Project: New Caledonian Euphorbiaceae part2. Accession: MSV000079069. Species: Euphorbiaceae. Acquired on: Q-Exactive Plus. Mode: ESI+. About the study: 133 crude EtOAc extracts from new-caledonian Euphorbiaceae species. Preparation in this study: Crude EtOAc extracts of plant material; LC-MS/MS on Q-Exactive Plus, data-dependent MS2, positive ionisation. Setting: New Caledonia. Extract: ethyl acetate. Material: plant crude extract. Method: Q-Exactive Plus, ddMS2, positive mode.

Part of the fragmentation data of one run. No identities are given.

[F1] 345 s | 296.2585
strong (>30%): 55.055 57.071 67.055 69.071 71.086 79.055 81.071 83.086 93.070 95.086 107.086 109.102 121.102 135.117 153.128
medium (5-30%): 55.019 85.065 91.055 97.065 97.102 105.070 111.081 119.086 123.117 125.096 133.102 147.117 149.133

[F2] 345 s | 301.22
strong (>30%): 159.081 185.096 241.159 301.216
medium (5-30%): 149.096 186.099
weak (<5%): 69.071 93.070 95.086 105.070 107.049 107.086 119.086 121.101 131.086 145.101 147.117 157.101 159.117 160.084 165.127 171.080 173.133 199.148 223.148 242.162 255.210 283.205

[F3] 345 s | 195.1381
strong (>30%): 67.055 81.034 81.070 93.070 95.086 107.086 133.101 135.117
medium (5-30%): 55.055 57.034 63.941 69.071 79.055 83.050 83.086 91.055 97.065 105.070 117.070 121.065 121.101 131.086 135.081 149.132 159.117 177.127 185.006 195.138

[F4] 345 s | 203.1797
strong (>30%): 95.086 105.070 107.086 109.102 133.101 147.117 203.180
medium (5-30%): 67.055 69.071 81.070 84.960 91.055 93.070 119.086 121.101 123.117 148.120 161.133 175.148
weak (<5%): 55.055 79.055 83.086 96.089 110.105 134.105 135.117 145.101 180.985

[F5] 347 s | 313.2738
strong (>30%): 57.034 57.071 71.086 85.102 95.086
medium (5-30%): 55.055 67.055 69.071 81.070 83.086 89.060 97.102 103.076 107.086 109.101 123.117 253.195 313.273
weak (<5%): 58.074 93.070 121.102 133.102 145.101 197.133 211.148 218.869 253.127 257.248

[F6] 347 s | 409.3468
strong (>30%): 95.086 107.086 109.101 121.101 149.133 163.148 175.148 177.164 189.164 203.179 205.159
medium (5-30%): 69.070 81.070 83.086 93.070 105.070 119.086 123.117 133.101 135.117 145.101 147.117 159.117 161.132 163.112 187.148 191.179 201.164

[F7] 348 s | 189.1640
strong (>30%): 147.117 189.164
medium (5-30%): 69.071 95.086 105.070 107.086 119.086 133.101 161.133
weak (<5%): 55.055 57.071 67.055 81.070 83.086 91.055 93.070 109.102 120.089 121.102 131.086 134.104 145.102 146.110 148.120 159.117 160.124 171.117 174.141

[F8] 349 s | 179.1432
strong (>30%): 67.055 79.055 81.070 83.050 91.055 93.070 95.086 97.065 119.086 133.101 179.143
medium (5-30%): 55.019 55.055 69.071 81.034 83.086 95.050 97.102 105.070 107.086 109.065 109.102 111.081 113.096 121.101 123.081 135.117 161.133

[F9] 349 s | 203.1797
strong (>30%): 95.086 105.070 109.102 119.086 133.101 147.117 161.133 203.180
medium (5-30%): 55.055 67.055 69.071 81.070 91.055 93.070 107.086 121.102 123.117 135.117 148.121 175.148
weak (<5%): 57.071 83.086 84.960 96.090 106.074 120.089 145.101 176.152

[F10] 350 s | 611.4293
strong (>30%): 317.210 335.207
medium (5-30%): 318.212 336.210 353.218
weak (<5%): 56.913 110.006 200.805 255.977 335.247 351.187 354.221 361.152 466.401

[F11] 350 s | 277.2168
strong (>30%): 67.055 71.086 79.055 81.070 93.070 95.086 107.086 121.101 135.117
medium (5-30%): 55.055 69.071 83.086 91.055 95.050 97.065 99.081 105.070 109.102 119.086 131.086 133.101 147.117 149.133 151.112 161.133 163.148 179.143 277.216

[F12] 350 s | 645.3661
strong (>30%): 185.011 189.006 237.078 253.073 255.089 351.146
medium (5-30%): 157.016 167.037 169.016 170.995 174.990 197.011 199.026 203.021 209.011 211.026 215.021 225.042 229.038 229.073 241.074 243.088 251.094 333.173 349.146 350.148 351.185 352.149

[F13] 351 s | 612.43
strong (>30%): 317.209 335.207 336.210
medium (5-30%): 318.214 337.199 353.218 595.391
weak (<5%): 174.053 283.808 351.183 354.221 355.207 358.222

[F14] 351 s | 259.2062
strong (>30%): 105.070 189.128 259.206
medium (5-30%): 55.055 69.071 71.086 81.071 83.086 91.055 95.086 117.070 119.086 121.065 129.070 131.086 133.065 133.101 143.086 145.101 147.117 157.101 159.117 161.133 171.117 173.133 185.133 199.149 241.195

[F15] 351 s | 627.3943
strong (>30%): 333.173 351.184
medium (5-30%): 352.187 369.195
weak (<5%): 63.977 334.176 349.145 367.156 374.200

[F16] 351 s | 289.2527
strong (>30%): 69.071 81.070 95.086 107.086 109.101 119.086 121.101 133.101 147.117 161.132 175.148 179.143
medium (5-30%): 55.055 83.086 93.070 105.070 123.117 125.096 135.117 145.101 149.132 159.117 173.133 189.164 201.164 215.180 229.074 271.242

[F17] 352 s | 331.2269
strong (>30%): 173.133 175.075 189.091 213.164 241.159 245.154 273.185
medium (5-30%): 81.070 99.081 105.070 109.101 119.086 121.101 131.086 135.117 145.101 157.101 159.117 171.117 187.148 191.106 201.127 215.143 233.154 253.195 271.170 281.190 299.200

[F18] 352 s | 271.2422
strong (>30%): 95.086 109.102 119.086 161.133 175.148 201.164 215.180 271.242
medium (5-30%): 69.071 81.070 83.086 93.070 105.070 107.086 121.101 123.117 131.086 133.101 135.117 145.101 147.117 149.133 159.117 163.148 173.133 187.148 189.164 229.195

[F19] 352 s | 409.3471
strong (>30%): 95.086 107.086 109.102 121.101 149.133 175.148 177.164 203.180 205.159
medium (5-30%): 69.071 79.055 81.070 93.070 105.070 119.086 123.117 133.101 135.117 145.101 147.117 159.117 161.132 163.112 163.148 187.148 189.164 201.164 295.242

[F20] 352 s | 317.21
strong (>30%): 63.974
medium (5-30%): 56.965 63.977 69.070 82.070 117.966 147.116 216.153 225.158 309.999 317.208

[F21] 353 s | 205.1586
strong (>30%): 95.086 107.086 109.102 119.086 121.101 133.101 135.117 145.101 163.112 175.148 177.164 187.148 205.159
medium (5-30%): 55.055 69.070 81.070 83.086 93.070 105.070 117.070 123.117 131.086 147.117 149.096 149.133 159.117 161.133 163.148

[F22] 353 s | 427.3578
strong (>30%): 64.013 81.071 95.086 107.086 109.102 119.086 121.102 133.101 135.117 147.117 149.133 161.133 163.148 175.148 177.164 203.180
medium (5-30%): 69.071 93.071 105.070 123.117 145.101 159.117 173.132 187.148 189.163 191.179 201.164 205.159

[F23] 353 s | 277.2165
strong (>30%): 79.055 81.071 93.070 95.086 107.086 121.102 135.117
medium (5-30%): 55.055 67.055 69.071 71.086 83.086 91.055 99.081 105.070 109.102 117.070 119.086 133.102 145.101 147.117 149.133 151.112 161.133 163.148 171.117 235.168 277.217

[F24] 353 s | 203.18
strong (>30%): 95.086 105.070 109.102 119.086 133.101 147.117 203.180
medium (5-30%): 64.089 69.071 81.071 84.960 91.055 93.070 107.086 121.102 123.117 135.117 161.133 175.149
weak (<5%): 55.055 67.055 83.086 96.089 120.089 134.104 145.101 148.120 159.117

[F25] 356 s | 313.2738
strong (>30%): 57.071 71.086 85.102 95.086
medium (5-30%): 55.055 57.034 67.055 69.071 81.070 83.086 89.060 97.102 109.101 123.117 313.274
weak (<5%): 58.074 72.089 85.065 93.070 103.076 107.086 111.117 117.091 121.101 137.132 218.868 239.236 257.247

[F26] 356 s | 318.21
strong (>30%): 318.212
medium (5-30%): 60.045 67.055 69.071 75.876 81.070 81.112 109.101 121.101 123.117

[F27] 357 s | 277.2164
strong (>30%): 55.055 67.055 69.071 79.055 81.034 81.070 91.055 93.070 95.050 95.086 105.070 107.086 119.086 133.101 147.117 151.112 165.127 277.216
medium (5-30%): 57.071 71.086 83.050 83.086 109.065 109.101 121.102 135.117 149.132 161.132

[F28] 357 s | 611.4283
strong (>30%): 317.209 335.207
medium (5-30%): 336.207 353.217
weak (<5%): 56.937 201.070 299.754 318.210 478.586

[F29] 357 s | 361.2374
strong (>30%): 107.086 133.101 241.195 251.180 269.190 301.216
medium (5-30%): 81.070 93.070 95.086 105.070 109.102 119.086 121.102 131.086 135.117 145.101 147.117 149.133 157.101 159.117 171.117 173.133 185.133 199.149 242.199 270.193 297.185 361.235

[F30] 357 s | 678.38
strong (>30%): 515.319 516.322 678.375
medium (5-30%): 347.095 517.326
weak (<5%): 185.042 259.078

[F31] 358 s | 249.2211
strong (>30%): 55.055 67.055 69.071 79.055 81.034 81.070 83.050 93.070 95.050 95.086 105.070 107.086 109.102 121.102 133.101 151.112 249.221
medium (5-30%): 57.071 71.086 83.086 91.055 97.101 109.065 119.086 123.117 147.117 161.133 165.127

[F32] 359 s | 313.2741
strong (>30%): 57.034 57.071 71.086 85.102 95.086
medium (5-30%): 55.055 67.055 69.071 81.071 83.086 89.060 97.102 107.086 109.102 123.117 253.195 285.185 313.273
weak (<5%): 91.055 93.070 103.076 105.070 121.102 145.102 189.091 197.133 201.091 215.107

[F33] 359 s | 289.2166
strong (>30%): 81.070 93.070 95.086 105.070 107.086 109.102 119.086 121.102 133.101 135.117 147.117 149.133 159.117 161.133 173.133 187.148 189.164 229.195 243.211
medium (5-30%): 67.055 69.071 83.086 123.117 145.101 175.149 201.164 271.206 289.217

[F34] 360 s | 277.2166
strong (>30%): 55.055 67.055 69.071 79.055 81.070 93.070 95.086 107.086 109.102 121.101 133.101 135.117
medium (5-30%): 57.071 81.034 83.050 83.086 91.055 95.050 97.065 105.070 109.065 119.086 147.117 149.132 151.112 161.132 165.128 277.216

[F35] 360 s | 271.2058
strong (>30%): 81.070 95.086 109.102 145.101 147.117 157.101 159.117 161.133 171.117 173.133 187.148 227.179 243.211 253.195 271.206
medium (5-30%): 105.070 107.086 119.086 121.101 131.086 133.101 135.117 143.086 149.096 149.132 185.133 197.133 213.164

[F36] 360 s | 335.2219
strong (>30%): 95.086 109.102 121.101 135.117 139.076 175.112 243.211 271.206 317.211
medium (5-30%): 81.070 93.070 97.102 107.086 119.086 123.117 133.101 137.133 147.117 149.132 151.076 159.117 161.133 173.132 187.149 189.128 229.195 289.215 335.222

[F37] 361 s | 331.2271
strong (>30%): 57.071 71.086 81.070 83.086 93.070 95.086 105.070 107.086 109.101 119.086 121.102 133.101 145.101 147.117 159.117 161.133 175.149 243.211 253.195 271.206 281.190 299.200
medium (5-30%): 55.055 67.055 85.102 135.117 161.096 197.133

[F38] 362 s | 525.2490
strong (>30%): 409.164 507.238
medium (5-30%): 71.086 311.091 325.070 381.169 391.154 407.145 410.168 437.159 481.258 489.227 490.230 508.241
weak (<5%): 263.128 309.111 352.094 363.158 383.186 393.131 394.140 419.144 423.140 433.163 438.163 475.210 479.243 482.262

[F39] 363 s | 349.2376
strong (>30%): 64.063 81.071 93.070 95.086 107.086 109.102 119.086 121.102 133.102 145.101 147.117 149.132 243.211 253.195 271.206 289.216
medium (5-30%): 64.067 67.055 123.117 135.117 153.091 159.117 161.132 163.112 175.112 189.128 197.133 229.195

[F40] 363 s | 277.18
strong (>30%): 67.055 69.071 79.055 81.070 93.070 95.086 107.086 121.101 135.117 137.060
medium (5-30%): 55.055 81.034 83.050 83.086 91.055 95.050 97.102 105.070 109.065 109.101 119.086 133.101 147.117 149.133 151.112 161.133 163.148 171.117

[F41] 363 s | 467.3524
strong (>30%): 95.086 107.086 109.101 119.086 121.101 133.101 145.101 159.117 173.133 175.148 187.148 189.164 201.164 213.163 215.179
medium (5-30%): 81.071 83.050 93.070 105.070 135.117 147.117 149.133 161.133 163.148 177.164 199.148 203.180 407.332

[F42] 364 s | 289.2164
strong (>30%): 81.070 95.086 97.065 121.101 133.101 173.132 229.195
medium (5-30%): 69.071 83.086 93.070 97.102 105.070 107.086 109.102 119.086 123.117 135.117 145.101 147.117 149.133 159.117 161.133 187.149 191.180 230.198 243.211 271.243 289.214

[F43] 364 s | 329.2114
strong (>30%): 161.096 213.127 269.190 329.211
medium (5-30%): 75.027 81.070 93.070 95.086 104.071 107.086 109.101 119.086 121.101 131.086 133.101 145.101 147.080 147.117 159.117 161.132 167.107 171.080 171.117 173.133 187.112 227.143 241.196 251.179

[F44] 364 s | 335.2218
strong (>30%): 95.086 121.101 229.195 257.190 275.201
medium (5-30%): 81.070 93.070 107.086 109.102 119.086 122.105 133.101 135.117 147.117 173.132 179.107 193.122 205.122 230.198 239.179 276.205
weak (<5%): 105.070 123.117 149.132 159.116 167.106 285.185 289.215

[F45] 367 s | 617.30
strong (>30%): 174.990 185.011 189.006
medium (5-30%): 153.021 157.016 167.037 169.016 170.995 171.032 179.037 181.052 183.032 185.047 195.068 197.011 199.027 201.006 203.021 209.083 211.026 215.021 225.042 229.037 235.099 239.057 253.074 335.151 337.168

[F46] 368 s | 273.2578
strong (>30%): 149.133 163.148
medium (5-30%): 69.071 81.070 83.086 93.070 95.086 97.102 107.086 109.101 119.086 121.101 123.117 133.101 135.117 147.117 161.132 164.152 175.148 177.164 189.164 191.180 203.180 217.195 273.258
weak (<5%): 55.055 105.070 111.117

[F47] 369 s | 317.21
strong (>30%): 257.226
medium (5-30%): 60.045 81.070 93.070 95.086 107.086 109.102 121.102 123.117 133.102 135.117 147.117 149.133 161.132 175.148 201.164 258.229 317.209
weak (<5%): 55.055 67.055 69.070 91.055 105.070 119.086 145.101 173.132 187.148 257.199

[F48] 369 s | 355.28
strong (>30%): 57.071 67.055 69.071 81.070 83.086 95.086 97.102 107.086 109.102 121.101 123.117
medium (5-30%): 55.055 71.086 79.055 93.070 119.086 133.101 135.117 137.133 147.117 149.132 161.133 163.148 175.148 245.227 254.248 263.238 308.899

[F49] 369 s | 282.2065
strong (>30%): 154.086
medium (5-30%): 55.055 57.071 67.055 69.071 71.086 81.070 83.050 83.086 95.086 97.102 107.086 109.101 111.117 121.101 123.117 142.086 165.127 168.102 182.118 194.118 196.133 237.185 264.196 282.205
weak (<5%): 93.070 140.071 208.133

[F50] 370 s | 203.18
strong (>30%): 95.086 107.086 109.101 147.117 203.180
medium (5-30%): 67.055 69.070 81.070 84.960 93.070 105.070 119.086 121.101 123.117 133.101 161.133 175.148
weak (<5%): 55.055 79.055 83.086 91.055 96.089 108.089 110.105 134.105 135.117 145.101 148.120

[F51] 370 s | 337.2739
strong (>30%): 67.055 69.070 81.070 83.086 95.086 109.101
medium (5-30%): 55.055 57.034 57.071 71.086 79.055 93.070 97.065 97.102 105.070 107.086 119.086 121.101 123.117 133.101 135.117 137.133 139.111 149.133 189.006 296.258 310.274 337.274
